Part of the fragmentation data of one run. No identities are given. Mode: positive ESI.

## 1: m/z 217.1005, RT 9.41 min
217.1034:999 80.9489:215 90.9722:41 135.0738:34 177.1156:34 187.1203:32 135.0924:31 152.1192:31 172.1339:31 148.0105:28 149.0747:28 173.9852:28 95.0611:26 160.0866:24 189.0751:20 82.9440:18 157.9939:18

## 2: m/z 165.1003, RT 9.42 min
124.0864:999 125.0873:128 107.0598:103 125.0712:98 84.0463:89 148.0855:78 137.1108:44 149.0848:44 123.0864:42 83.0569:41

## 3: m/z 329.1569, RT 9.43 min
329.1552:999 90.9767:592 149.0575:377 207.1234:290 158.9648:210 137.0586:182 183.1378:107 123.0368:90 185.0023:85 269.1536:77 104.9987:75 255.1285:75 283.1535:72 197.9611:67 327.1254:67 193.0191:65 202.1226:65 124.0788:62 162.8447:62 193.0364:62 261.1087:62 327.1911:62 87.9754:60 165.0830:60 181.1286:60 221.0813:60 204.0330:57 212.0029:57 230.1383:55 282.1357:52 225.1087:50 271.1415:45 169.0334:42 252.9980:42 327.1509:42 311.1578:40

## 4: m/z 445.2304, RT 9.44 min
445.2366:999 443.3334:402 443.2942:142 443.2223:132 443.1403:51 315.0930:45 288.0930:44 101.0738:39 371.1679:39 172.9856:35 195.9705:35 331.9330:35 399.2375:35 226.9530:34 213.9785:33 107.9652:32 221.0694:31 253.1472:31 298.0211:31 389.1698:31 442.3572:29 254.9938:27 165.0452:26 101.1156:25 150.0506:24 80.9462:22 184.8847:22 315.0380:22 324.1517:22 151.0792:22 252.8782:22 399.1797:22 148.0198:21 152.9657:21 179.0679:21 186.8855:21

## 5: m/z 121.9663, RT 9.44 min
121.9664:999 120.0795:52 83.0624:50 79.0407:48 95.0576:44

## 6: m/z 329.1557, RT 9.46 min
329.1573:999 149.0608:476 90.9763:450 283.1755:137 158.9618:127 207.1280:120 285.1416:98 165.1073:95 285.8238:76 160.1013:73 208.1279:73 327.1787:73 167.0841:71 191.0245:71 111.0774:68 126.0244:68 139.0773:68 197.0688:68 137.0548:64 161.0940:64 123.0406:56 165.0809:56 182.0720:56 237.1522:56 173.0769:54 239.0730:54 158.9437:49 213.1115:39 326.3405:39 327.2469:39

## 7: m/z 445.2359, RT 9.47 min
445.2347:999 443.3329:384 443.2294:169 389.1737:80 287.1005:60 399.2354:51 184.8909:46 263.9539:45 226.1139:44 177.0203:39 303.1162:38 361.3194:38 431.1165:35 442.3845:34 410.0815:33 97.0638:32 109.0613:31 159.0155:31 80.9469:28 125.0193:28 158.9695:28 197.0811:28 333.1188:28 341.1950:28 378.2963:28 392.1897:28 414.2534:28 170.0271:27 190.9694:27 101.0682:26 173.0528:26 186.1007:26 313.9001:26 339.0119:26 233.0223:25 414.1913:25

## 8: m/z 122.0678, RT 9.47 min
95.0702:999 82.0660:869

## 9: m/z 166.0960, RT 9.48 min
166.0971:999 124.0869:680 125.0725:54 124.0579:32 149.0830:29

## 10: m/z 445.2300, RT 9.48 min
445.2329:999 443.3334:364 389.1674:106 443.2260:96 126.0254:71 179.0720:71 400.1669:71 259.0334:61 331.9421:59 443.2584:58 303.1324:52 341.1556:44 443.3904:44 291.2261:43 331.8977:43 400.2381:43 287.1036:41 320.1216:41 143.1066:38 225.0287:38 441.0311:38 362.9200:37 223.0959:35 347.2584:35 180.0660:34 295.9034:34 399.1708:32 137.1379:31 345.1969:30 399.9277:30 442.3843:30 209.0763:28 263.9530:28 278.1506:28 311.1708:28 372.1613:28

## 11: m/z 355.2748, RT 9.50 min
353.1895:999 82.9441:833 353.1511:814 179.1057:795 137.0567:536 210.1051:518 210.9978:463 297.1243:463 231.1414:444 139.0370:425 314.0830:425 327.2269:425 78.9754:407 124.0919:407 96.0802:388 212.9935:388 353.2704:388 253.1839:370 181.0810:352 120.9874:333 306.0149:333 163.0696:296 287.1649:296

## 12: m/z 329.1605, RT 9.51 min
329.1565:999 149.0577:559 207.1248:241 90.9776:220 327.1817:126 271.1949:121 158.9670:118 255.1178:110 283.1529:102 295.1926:89 191.9023:79 147.0527:76 148.0105:73 270.1313:73 288.1490:73 183.0615:71 311.1288:71 225.1005:66 105.0438:63 121.0657:63 164.1416:63 190.9652:63 96.0789:60 123.0383:60 253.1441:60 195.9483:58 208.1072:58 216.8700:55 289.1277:52 148.9252:50 101.0748:47 191.0329:47 121.1037:45 181.0841:45

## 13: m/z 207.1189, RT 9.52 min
207.1221:999 165.1120:188 148.0898:175 166.0983:141 122.0712:75 101.0656:73 136.0807:62 164.0970:56 107.0608:53 124.0254:51 205.1301:51 132.9699:49 139.9860:49 123.0898:45 83.0613:43 124.0861:43 176.0993:43 190.1037:43 150.0700:39

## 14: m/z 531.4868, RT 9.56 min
531.4875:999 226.9525:226 90.9770:117 216.9245:79 436.9325:67 517.0770:64 158.9613:57 258.0044:57 444.0411:57 226.7829:52 529.3754:52 464.2446:46 529.2941:45 173.1289:43 181.0986:43 181.1121:43 337.0995:43 502.5660:43 529.2247:43 211.0949:42 460.9237:42 507.8320:42 135.1091:40 346.8965:40 240.9801:39 159.0896:37 216.9747:37 414.9617:37 222.0239:36 242.9239:36 362.0465:36 261.1245:34 337.2299:34 134.9961:33 205.0086:33 221.1278:33

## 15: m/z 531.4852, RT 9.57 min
531.4864:999 226.9522:133 529.3602:38 195.9727:34 90.9763:31 401.1668:27 216.9240:22 293.2944:20 147.0197:20 195.1268:19 485.2939:19 337.1014:19 165.1665:18 209.0745:17 169.9891:17 235.9454:17 209.1149:16 423.2832:16 461.9610:16 163.9979:15 218.9161:15 496.3049:15 316.9836:15 490.9903:15 188.1208:14 260.9545:14 314.9642:14 328.9389:14 387.2245:14 407.1781:14 443.0157:14 292.9218:13 399.9261:13 168.0761:13 80.9487:12 350.1964:12

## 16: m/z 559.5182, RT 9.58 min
559.5172:999 515.3286:462 216.9228:285 226.9533:264 190.0170:227 87.0456:193 90.9749:193 160.0657:180 556.4432:168 553.6400:155 399.2272:147 221.1157:134 235.1683:134 353.1480:130 557.4625:130 249.0416:126 447.9710:126 192.0182:122 271.1493:122 423.2046:118 557.2988:118 334.9853:113 557.5300:109 244.2801:105 298.8830:105 492.9668:105 516.3130:105 271.0941:97 303.2373:97 503.3541:97 557.8137:97 185.1530:92 186.9944:92 296.1437:92 412.8726:92 553.3329:92

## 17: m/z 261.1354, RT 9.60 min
90.9786:999 126.0266:820 193.0818:442 115.0693:305 118.0503:263 162.1040:263 218.1360:242 259.1199:231 216.1219:210 228.8996:200 245.1510:189 158.9522:168 243.1225:168

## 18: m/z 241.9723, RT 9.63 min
90.9746:999 107.9646:699 200.1073:629 141.8720:340 185.8909:340 196.0656:320 95.0584:310 195.9779:310 163.1014:270 172.9805:250 199.0934:250 179.0875:240 213.9824:240 173.9957:230 174.9360:230 178.0963:230 187.1518:230 175.0312:220 228.0913:220 195.9400:210 127.1445:200 202.0835:200 226.1061:190 133.0731:180 197.1047:180

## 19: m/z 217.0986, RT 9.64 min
80.9494:999 90.9764:317 200.1270:150 177.1172:126 154.0470:101 134.0561:73 174.0117:73 144.9839:69

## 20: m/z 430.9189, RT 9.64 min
226.9500:999 429.2821:484 158.9617:348 429.3249:195 429.2139:159 429.2486:159 428.3064:150 90.9777:136 365.1408:114 295.8974:103 235.9700:95 117.9897:92 168.0307:89 263.9541:83 362.9166:83 249.1108:81 428.2502:81 227.9483:78 148.0776:75 218.9157:75 148.9322:72 311.2993:72 232.9372:70 291.1011:70 303.1181:70 363.0305:70 324.9081:64 355.1842:64 289.1493:61 294.0785:61 315.9668:61 154.9699:58 263.0936:56 383.8867:56 147.9315:53 199.9841:53

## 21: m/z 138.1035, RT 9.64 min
138.1006:999 97.0749:87 123.0775:41 122.0843:32 98.0731:31 79.0200:29 120.0628:28

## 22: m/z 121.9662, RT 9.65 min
121.9658:999 81.0597:50 83.0607:50 98.9309:32

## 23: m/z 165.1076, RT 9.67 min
124.0868:999 121.0790:146 125.0675:127 125.0833:125 148.0873:123 107.0568:97 149.0767:93 148.1162:51 105.0332:49 138.0738:47 147.0036:44 124.0538:42 139.0912:42 136.0582:40

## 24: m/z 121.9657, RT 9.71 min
121.9671:999 81.0705:50 83.0602:50 103.9549:33

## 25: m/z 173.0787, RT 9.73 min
173.0787:999 130.0622:328 121.0758:81 142.0647:58

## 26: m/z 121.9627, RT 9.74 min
121.9656:999 95.0562:50 120.0778:48

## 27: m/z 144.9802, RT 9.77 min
121.9658:999 144.9815:247 131.9606:114

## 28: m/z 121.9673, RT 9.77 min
121.9653:999 107.0618:53 94.9232:34

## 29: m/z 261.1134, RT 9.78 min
126.0267:999 90.9744:446 135.0022:407 204.0925:281 219.1265:281 251.7789:281 243.1233:271 185.0918:262 90.9537:252 104.9904:252 200.0764:252 242.1077:252 148.0319:243 178.1044:243 235.0961:243 197.0990:233 205.0826:213 217.1513:204 245.1547:194 149.0567:184 158.9630:184 180.8746:155

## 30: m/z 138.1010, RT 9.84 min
138.1030:999 121.0432:56 123.0783:56 79.0291:55

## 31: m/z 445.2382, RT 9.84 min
445.2365:999 443.3293:227 443.2281:119 399.2364:109 331.9389:84 213.9814:67 303.2601:67 80.9484:62 389.1586:60 377.0611:59 259.0360:55 315.0998:55 390.1705:55 84.0895:53 197.0859:49 443.1537:46 181.0715:45 226.9381:43 294.0544:43 359.0395:41 175.9888:38 199.1260:36 350.1711:36 243.9341:35 263.9445:35 343.1707:35 212.0490:34 231.0208:34 319.0713:34 333.1062:34 399.1991:34 158.9658:32 313.1594:32 228.9545:31 235.1193:31 244.9615:31

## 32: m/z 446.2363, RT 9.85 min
443.3336:999 226.9483:577 444.3453:546 158.9657:273 443.2917:238 243.9436:211 331.9381:211 174.0107:207 444.2329:185 333.9675:181 90.9786:176 195.9656:176 277.1235:172 177.0302:163 308.9532:163 241.0630:158 443.2285:158 151.1545:150 174.9353:150 378.0555:150 404.9786:150 231.0283:141 242.8389:136 429.3007:136 267.1474:132 201.0350:128 273.9560:128 146.9128:123 263.9593:123 195.0945:119 123.0452:114 311.0122:114 399.9310:110 400.9476:110 215.1145:106 263.1054:106

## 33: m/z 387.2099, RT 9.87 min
385.2554:999 385.2959:486 168.0351:338 216.9218:270 385.2148:265 80.9478:252 341.1972:243 148.0035:216 184.8909:198 385.1806:194 170.0417:189 283.1496:184 345.1713:162 138.1192:148 169.0314:144 123.0187:140 152.0055:131 360.2055:131 219.9759:126 221.1985:126 252.8582:121 321.1489:121 137.0560:117 191.0151:117 255.0796:117 140.0830:113 183.0594:113 195.9717:113 237.2589:113 383.1989:113 218.0098:103 249.9305:103 267.0798:103 329.9727:103 89.0598:99 142.0641:95

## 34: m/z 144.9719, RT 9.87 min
121.9658:999 131.9612:111 123.9632:48

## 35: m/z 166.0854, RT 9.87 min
124.0863:999 148.0892:128 84.0438:124 125.0810:79

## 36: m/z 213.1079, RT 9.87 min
152.0086:999 172.0868:821 197.1487:710 182.1005:688 89.0568:511 129.0495:488 211.1291:488 146.0822:400 198.1015:400

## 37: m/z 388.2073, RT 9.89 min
388.2045:999 341.1919:723 386.2653:462 184.8857:358 151.0100:331 82.9435:324 251.0043:303 308.8330:282 195.9752:255 80.9497:220 236.1412:220 233.0322:207 183.0401:200 319.9463:193 208.0163:186 191.0153:179 253.0705:179 370.0713:179 206.1917:165 216.9316:165 320.8658:158 372.2049:158 386.3160:152 218.9179:145 311.1896:145 342.9760:145 302.0418:138 238.9882:131 254.0524:131 319.1057:131 350.2537:131 233.1090:124 352.9590:124 169.0327:117 177.1213:110 281.9059:110

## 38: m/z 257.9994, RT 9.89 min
90.9771:999 87.9769:457 104.0100:151 147.0146:145 190.0189:128 76.8973:105 191.0156:105 120.9852:95 129.9899:92 154.0908:89 160.0792:82 192.1865:79 197.0821:76 148.0079:72 213.1221:72 226.1166:72 134.0923:69 200.0661:66 231.1346:66 243.1203:66 256.2807:66 199.1295:59 230.1297:56

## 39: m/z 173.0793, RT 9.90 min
122.0728:999

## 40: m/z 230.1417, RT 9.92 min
230.1414:999 148.0873:391 104.0142:111 219.2221:84 161.0173:81 90.9733:75 190.1279:72 128.0470:69 148.0625:66 131.0843:63 149.0622:60 92.9813:54 214.1172:51 190.0942:48 228.1717:48

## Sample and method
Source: Homo sapiens
MS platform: impact
Preparation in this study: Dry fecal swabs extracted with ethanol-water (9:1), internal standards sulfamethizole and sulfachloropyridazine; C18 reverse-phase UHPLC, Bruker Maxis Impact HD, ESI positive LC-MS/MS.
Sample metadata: clinical group: healthy; material: feces; time: day 0; extract: ethanol-water (9:1); method: C18 reverse phase, ESI positive, Maxis Impact HD
Title: Malawi Legume Study
